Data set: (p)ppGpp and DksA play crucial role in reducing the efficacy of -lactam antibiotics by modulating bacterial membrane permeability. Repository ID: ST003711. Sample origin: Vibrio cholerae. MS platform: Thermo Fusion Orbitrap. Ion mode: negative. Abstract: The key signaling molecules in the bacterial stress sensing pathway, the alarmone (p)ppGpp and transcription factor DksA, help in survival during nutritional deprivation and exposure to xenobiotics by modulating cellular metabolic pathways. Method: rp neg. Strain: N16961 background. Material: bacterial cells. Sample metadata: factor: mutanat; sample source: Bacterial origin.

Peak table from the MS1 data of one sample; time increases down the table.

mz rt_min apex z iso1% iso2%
228.9603 2.77 1.9e4 - - -
134.8660 2.77 1.5e4 - - -
90.7736 2.77 5.3e3 - - -
174.8871 2.77 4.0e3 - - -
169.0869 2.77 3.6e3 - - -
112.0038 2.77 3.3e3 - - -
170.9439 2.77 3.3e3 - - -
183.9131 2.77 3.2e3 - - -
292.8700 2.77 3.0e3 - - -
117.9285 2.80 3.9e4 - - -
117.0191 2.80 3.9e4 - - -
210.9497 2.80 9.0e3 - - -
177.0404 2.80 5.6e3 - - -
395.9088 2.80 3.0e3 - - -
82.9717 2.83 3.6e4 - - -
134.0471 2.83 3.2e4 - - -
91.0114 2.83 1.1e4 - - -
129.9362 2.83 1.0e4 - - -
321.0495 2.83 9.7e3 - - -
91.2350 2.83 5.6e3 - - -
174.0020 2.83 5.0e3 - - -
171.0063 2.83 4.9e3 - - -
209.9354 2.83 4.6e3 - - -
231.1351 2.83 4.4e3 - - -
182.9546 2.83 3.9e3 - - -
154.9281 2.83 3.5e3 - - -
284.8383 2.83 3.4e3 - - -
304.9140 2.83 3.0e3 - - -
187.8888 2.83 2.6e3 - - -
200.0565 2.85 1.3e4 - - -
320.9039 2.85 6.6e3 - - -
196.9437 2.85 5.7e3 - - -
182.9000 2.85 4.8e3 - - -
159.8867 2.85 3.5e3 - - -
343.9063 2.85 3.4e3 - - -
174.0230 2.88 2.4e4 - - -
242.0106 2.88 2.1e4 - - -
292.9090 2.88 1.0e4 - - -
188.9331 2.88 8.8e3 - - -
343.8937 2.88 5.8e3 - - -
295.9055 2.88 5.0e3 - - -
330.8995 2.88 4.2e3 - - -
240.9288 2.88 3.7e3 - - -
201.1133 2.88 3.5e3 - - -
208.9368 2.88 2.9e3 - - -
433.8367 2.88 2.9e3 - - -
168.8870 2.88 2.7e3 - - -
353.8962 2.91 1.6e4 - - -
259.0008 2.91 7.3e3 - - -
114.9897 2.91 7.3e3 - - -
279.0601 2.91 7.0e3 - - -
324.9428 2.91 5.7e3 - - -
118.9323 2.91 4.0e3 - - -
437.8313 2.91 3.4e3 - - -
185.1183 2.91 2.5e3 - - -
443.8311 2.94 4.2e3 - - -
266.8509 2.94 4.0e3 - - -
181.9471 2.94 3.9e3 - - -
342.8249 2.94 3.6e3 - - -
188.8614 2.94 3.2e3 - - -
201.0381 2.97 2.2e4 - - -
103.0399 2.97 1.8e4 - - -
289.1043 2.97 1.5e4 - - -
218.0283 2.97 1.3e4 - - -
191.0092 2.97 5.3e3 - - -
350.0761 2.97 5.2e3 - - -
269.9066 2.97 4.2e3 - - -
104.9279 2.97 3.1e3 - - -
311.8520 2.97 3.1e3 - - -
165.8943 2.97 3.0e3 - - -
162.9823 3.00 1.3e4 - - -
76.0119 3.00 7.2e3 - - -
224.8270 3.00 5.9e3 - - -
396.8914 3.00 5.3e3 - - -
325.0656 3.00 4.3e3 - - -
181.9377 3.00 4.0e3 - - -
311.0863 3.00 3.9e3 - - -
135.0306 3.00 3.8e3 - - -
377.8441 3.00 3.3e3 - - -
454.0537 3.00 3.0e3 - - -
179.0349 3.00 2.4e3 - - -
243.8995 3.03 2.6e4 - - -
252.9968 3.03 1.9e4 - - -
261.8925 3.03 1.6e4 - - -
215.8868 3.03 1.3e4 - - -
253.8608 3.03 1.1e4 - - -
225.9158 3.03 9.2e3 - - -
263.8896 3.03 8.8e3 - - -
235.9446 3.03 8.4e3 - - -
217.8839 3.03 7.1e3 - - -
311.8751 3.03 7.1e3 - - -
655.1091 3.03 6.8e3 - - -
205.0354 3.03 6.7e3 - - -
118.9924 3.03 5.4e3 - - -
313.8720 3.03 5.2e3 - - -
106.9435 3.03 4.1e3 - - -
153.8685 3.03 3.2e3 - - -
377.0055 3.03 2.8e3 - - -
116.0351 3.06 3.1e4 - - -
281.9502 3.06 1.1e4 - - -
271.9212 3.06 9.5e3 - - -
376.0666 3.06 6.1e3 - - -
181.9174 3.06 5.8e3 - - -
234.8559 3.06 4.7e3 - - -
324.8464 3.06 3.4e3 - - -
291.8837 3.06 3.3e3 - - -
194.8557 3.06 2.6e3 - - -
195.8108 3.09 3.2e4 - - -
633.1271 3.09 2.3e4 1 18 -
162.0420 3.09 8.0e3 - - -
148.0614 3.09 6.4e3 - - -
664.0563 3.09 5.9e3 - - -
223.9022 3.09 5.0e3 - - -
135.0310 3.09 4.9e3 - - -
220.8452 3.09 3.7e3 - - -
300.9025 3.09 3.2e3 - - -
514.8934 3.09 2.7e3 - - -
445.8318 3.09 2.5e3 - - -
246.0621 3.12 1.2e4 - - -
228.0514 3.12 6.4e3 - - -
149.0243 3.12 5.2e3 - - -
462.8787 3.12 5.0e3 - - -
343.8674 3.12 4.9e3 - - -
212.8847 3.12 4.6e3 - - -
246.9654 3.12 4.4e3 - - -
143.1076 3.12 4.0e3 - - -
284.8383 3.12 3.6e3 - - -
254.9171 3.12 3.4e3 - - -
604.0707 3.12 3.4e3 - - -
117.0191 3.15 3.9e4 - - -
90.9952 3.15 1.0e4 - - -
365.8838 3.15 7.8e3 - - -
127.0017 3.15 2.3e3 - - -
252.9164 3.18 3.8e4 - - -
220.1469 3.18 8.0e3 - - -
218.0493 3.18 7.9e3 - - -
179.9811 3.18 7.6e3 - - -
199.8869 3.18 6.0e3 - - -
361.8724 3.18 5.3e3 - - -
222.8299 3.18 4.9e3 - - -
88.0120 3.18 3.8e3 - - -
556.8164 3.18 3.2e3 - - -
410.8125 3.18 3.1e3 - - -
129.0556 3.21 2.3e4 - - -
91.0141 3.21 1.8e4 - - -
337.0445 3.21 1.4e4 - - -
90.9936 3.21 1.2e4 - - -
325.9013 3.21 7.3e3 - - -
492.8057 3.21 6.0e3 - - -
203.8444 3.21 5.2e3 - - -
214.8925 3.21 4.0e3 - - -
115.0035 3.21 3.8e3 - - -
85.0293 3.21 3.7e3 - - -
282.8801 3.21 3.4e3 - - -
110.9851 3.21 3.3e3 - - -
134.0471 3.24 3.2e4 - - -
142.9961 3.24 1.1e4 - - -
195.9679 3.24 8.7e3 - - -
311.0999 3.24 6.3e3 - - -
163.9287 3.24 6.3e3 - - -
446.9062 3.24 5.6e3 - - -
213.1245 3.24 4.6e3 - - -
303.8962 3.24 3.7e3 - - -
327.8773 3.24 3.0e3 - - -
429.8599 3.24 2.9e3 - - -
300.9194 3.24 2.5e3 - - -
187.8887 3.24 2.3e3 - - -
146.9232 3.27 2.9e4 - - -
136.8630 3.27 1.3e4 - - -
411.8813 3.27 6.3e3 - - -
169.8336 3.27 5.6e3 - - -
316.8748 3.27 5.5e3 - - -
370.8864 3.27 5.1e3 - - -
365.8890 3.27 4.9e3 - - -
357.8729 3.27 3.6e3 - - -
244.8847 3.27 3.5e3 - - -
112.0038 3.27 2.9e3 - - -
215.1289 3.27 2.2e3 - - -
258.9161 3.30 2.3e4 - - -
259.9338 3.30 1.1e4 - - -
125.0242 3.30 5.0e3 - - -
403.8788 3.30 4.6e3 - - -
170.9441 3.30 4.6e3 - - -
628.0571 3.30 3.9e3 - - -
257.9548 3.30 3.9e3 - - -
369.8439 3.30 3.8e3 - - -
255.9220 3.30 3.8e3 - - -
222.8424 3.30 2.9e3 - - -
90.9955 3.33 1.2e4 - - -
125.0355 3.33 1.0e4 - - -
424.8183 3.33 8.1e3 - - -
274.1411 3.33 6.8e3 - - -
327.9214 3.33 5.9e3 - - -
387.1146 3.33 4.6e3 - - -
211.9145 3.33 3.9e3 - - -
240.9289 3.33 3.2e3 - - -
154.9281 3.33 3.1e3 - - -
228.9635 3.33 3.0e3 - - -
209.8338 3.36 2.1e4 - - -
91.0114 3.36 1.2e4 - - -
452.9230 3.36 6.4e3 - - -
367.9068 3.36 5.4e3 - - -
186.9294 3.36 4.3e3 - - -
385.8679 3.36 3.3e3 - - -
206.9216 3.36 3.2e3 - - -
311.8520 3.36 2.7e3 - - -
91.0554 3.36 2.6e3 - - -
335.8911 3.39 2.0e4 - - -
265.9508 3.39 1.1e4 - - -
98.0245 3.39 8.5e3 - - -
443.8656 3.39 8.4e3 - - -
488.8289 3.39 7.3e3 - - -
375.8438 3.39 6.7e3 - - -
388.8915 3.39 6.7e3 - - -
387.8756 3.39 3.4e3 - - -
132.8677 3.41 3.6e4 - - -
213.0381 3.41 1.6e4 - - -
226.9661 3.41 1.5e4 - - -
378.9187 3.41 9.5e3 - - -
363.8931 3.41 2.9e3 - - -
371.9011 3.44 2.5e4 - - -
257.0781 3.44 2.4e4 - - -
375.8781 3.44 1.5e4 - - -
90.7729 3.44 9.1e3 - - -
91.2349 3.44 9.1e3 - - -
163.8468 3.44 8.9e3 - - -
306.9193 3.44 6.6e3 - - -
286.9084 3.44 4.3e3 - - -
192.9589 3.44 3.8e3 - - -
264.9346 3.44 3.7e3 - - -
433.8369 3.44 3.6e3 - - -
140.0351 3.44 3.4e3 - - -
269.9066 3.44 3.2e3 - - -
414.7894 3.44 3.0e3 - - -
82.9717 3.47 3.7e4 - - -
192.9288 3.47 3.0e4 - - -
213.0041 3.47 1.6e4 - - -
326.9036 3.47 1.6e4 - - -
394.8909 3.47 1.1e4 - - -
333.9383 3.47 1.0e4 - - -
219.8626 3.47 8.0e3 - - -
302.8989 3.47 6.4e3 - - -
392.8685 3.47 6.0e3 - - -
243.9562 3.47 5.7e3 - - -
177.0404 3.47 4.9e3 - - -
456.8789 3.47 4.9e3 - - -
128.8779 3.47 4.4e3 - - -
88.0120 3.47 3.8e3 - - -
165.8943 3.47 3.6e3 - - -
138.9067 3.47 3.1e3 - - -
360.9709 3.47 2.9e3 - - -
275.9062 3.50 9.6e3 - - -
256.8222 3.50 6.5e3 - - -
362.9411 3.50 4.9e3 - - -
511.8531 3.50 4.8e3 - - -
191.9316 3.50 4.7e3 - - -
177.8447 3.50 4.0e3 - - -
163.9134 3.50 3.2e3 - - -
325.9064 3.50 2.9e3 - - -
189.8706 3.53 9.1e3 - - -
395.9088 3.53 5.3e3 - - -
225.9267 3.53 5.1e3 - - -
433.8723 3.53 4.2e3 - - -
174.8871 3.53 3.6e3 - - -
134.0471 3.56 2.9e4 - - -
367.0622 3.56 2.4e4 - - -
418.0596 3.56 1.3e4 - - -
258.1461 3.56 1.2e4 - - -
421.8837 3.56 7.1e3 - - -
269.2125 3.56 2.8e3 - - -
277.0118 3.56 2.5e3 - - -
379.9314 3.56 2.4e3 - - -
749.1331 3.59 3.8e4 1 25 -
267.8481 3.59 3.1e4 - - -
144.0665 3.59 1.3e4 - - -
209.9491 3.59 9.2e3 - - -
652.0818 3.59 8.8e3 - - -
209.0667 3.59 7.2e3 - - -
231.9436 3.59 5.3e3 - - -
520.9103 3.59 3.7e3 - - -
324.8464 3.59 3.5e3 - - -
118.9326 3.59 2.7e3 - - -
191.9462 3.62 2.9e4 - - -
263.0442 3.62 2.3e4 - - -
91.0143 3.62 1.7e4 - - -
248.8872 3.62 6.9e3 - - -
401.9258 3.62 6.1e3 - - -
507.8760 3.62 4.3e3 - - -
460.8559 3.62 4.2e3 - - -
255.9221 3.62 4.0e3 - - -
211.8309 3.62 3.4e3 - - -
159.0298 3.62 2.8e3 - - -
242.9437 3.65 3.4e4 - - -
170.8708 3.65 1.4e4 - - -
136.8630 3.65 9.4e3 - - -
157.8629 3.65 4.9e3 - - -
304.9143 3.65 4.3e3 - - -
116.0351 3.68 2.9e4 - - -
146.9233 3.68 2.0e4 - - -
384.9356 3.68 9.8e3 - - -
238.9317 3.68 9.6e3 - - -
298.0699 3.68 8.4e3 - - -
186.8976 3.68 5.6e3 - - -
365.8494 3.68 4.4e3 - - -
240.9288 3.68 4.1e3 - - -
311.9438 3.68 3.4e3 - - -
359.8713 3.68 3.3e3 - - -
216.9372 3.68 3.1e3 - - -
292.8701 3.68 3.0e3 - - -
132.8677 3.71 3.5e4 - - -
90.9935 3.71 1.4e4 - - -
191.8550 3.71 1.1e4 - - -
167.8366 3.71 6.1e3 - - -
91.2350 3.71 5.8e3 - - -
384.8623 3.71 5.0e3 - - -
323.9095 3.71 4.6e3 - - -
208.9367 3.71 4.6e3 - - -
350.9285 3.71 4.1e3 - - -
159.9862 3.71 3.7e3 - - -
330.8994 3.71 3.4e3 - - -
117.9357 3.71 3.4e3 - - -
257.9191 3.71 3.2e3 - - -
117.9285 3.74 3.0e4 - - -
181.0506 3.74 1.7e4 - - -
376.0666 3.74 1.2e4 - - -
185.8656 3.74 1.0e4 - - -
439.8886 3.74 6.9e3 - - -
195.8552 3.74 5.5e3 - - -
687.1076 3.74 4.5e3 - - -
201.8021 3.74 4.2e3 - - -
357.8731 3.74 2.8e3 - - -
163.0400 3.77 3.7e4 - - -
259.1301 3.77 3.6e4 - - -
394.0659 3.77 3.4e4 - - -
127.0399 3.77 3.2e4 - - -
164.8360 3.77 2.9e4 - - -
102.0195 3.77 2.7e4 - - -
289.9732 3.77 2.3e4 - - -
307.8906 3.77 1.7e4 - - -
535.6176 3.77 1.5e4 - - -
91.0551 3.77 1.2e4 - - -
679.0994 3.77 9.9e3 - - -
172.8301 3.77 7.7e3 - - -
168.8362 3.77 7.5e3 - - -
200.0176 3.77 6.6e3 - - -
238.1086 3.77 6.5e3 - - -
126.8808 3.77 6.4e3 - - -
294.9536 3.77 6.0e3 - - -
178.9489 3.77 5.2e3 - - -
153.8998 3.77 4.9e3 - - -
246.8646 3.77 4.9e3 - - -
174.0019 3.77 4.7e3 - - -
462.8787 3.77 4.4e3 - - -
160.8436 3.77 4.4e3 - - -
464.0984 3.77 4.2e3 - - -
161.8756 3.77 4.1e3 - - -
443.8312 3.77 3.9e3 - - -
551.0824 3.80 1.5e4 2 62 -
183.0275 3.80 1.4e4 - - -
146.9613 3.80 1.1e4 - - -
170.8332 3.80 1.0e4 - - -
689.0880 3.80 8.5e3 - - -
158.8466 3.80 7.9e3 - - -
546.6089 3.80 7.2e3 - - -
232.9149 3.80 5.9e3 - - -
143.8650 3.80 5.7e3 - - -
94.9948 3.80 5.3e3 - - -
197.8522 3.80 4.4e3 - - -
172.8320 3.80 3.3e3 - - -
232.9446 3.80 3.2e3 - - -
82.9717 3.83 3.6e4 - - -
316.9481 3.83 2.1e4 - - -
178.0873 3.83 5.8e3 - - -
320.8865 3.83 5.0e3 - - -
94.9249 3.83 4.4e3 - - -
536.1192 3.86 6.6e3 - - -
141.0191 3.86 5.4e3 - - -
226.9949 3.86 4.8e3 - - -
115.9205 3.89 3.2e4 - - -
393.0200 3.89 1.1e4 - - -
416.9999 3.89 7.8e3 - - -
467.0822 3.89 6.1e3 - - -
68.9955 3.92 7.6e3 - - -
602.1570 3.95 3.3e4 - - -
593.1566 3.95 7.4e3 - - -
640.1348 3.98 3.4e4 - - -
412.0426 3.98 2.9e4 - - -
380.0613 3.98 1.5e4 - - -
342.0402 3.98 1.5e4 - - -
351.0684 3.98 6.7e3 - - -
486.0470 4.00 1.5e4 - - -
900.1579 4.03 2.7e4 1 32 -
465.0399 4.03 2.6e4 2 47 -
200.0565 4.03 1.8e4 - - -
236.9296 4.03 1.6e4 - - -
185.0455 4.03 1.6e4 - - -
604.6640 4.03 1.4e4 - - -
931.0874 4.03 1.1e4 1 45 -
614.6523 4.03 7.0e3 - - -
143.8650 4.03 6.7e3 - - -
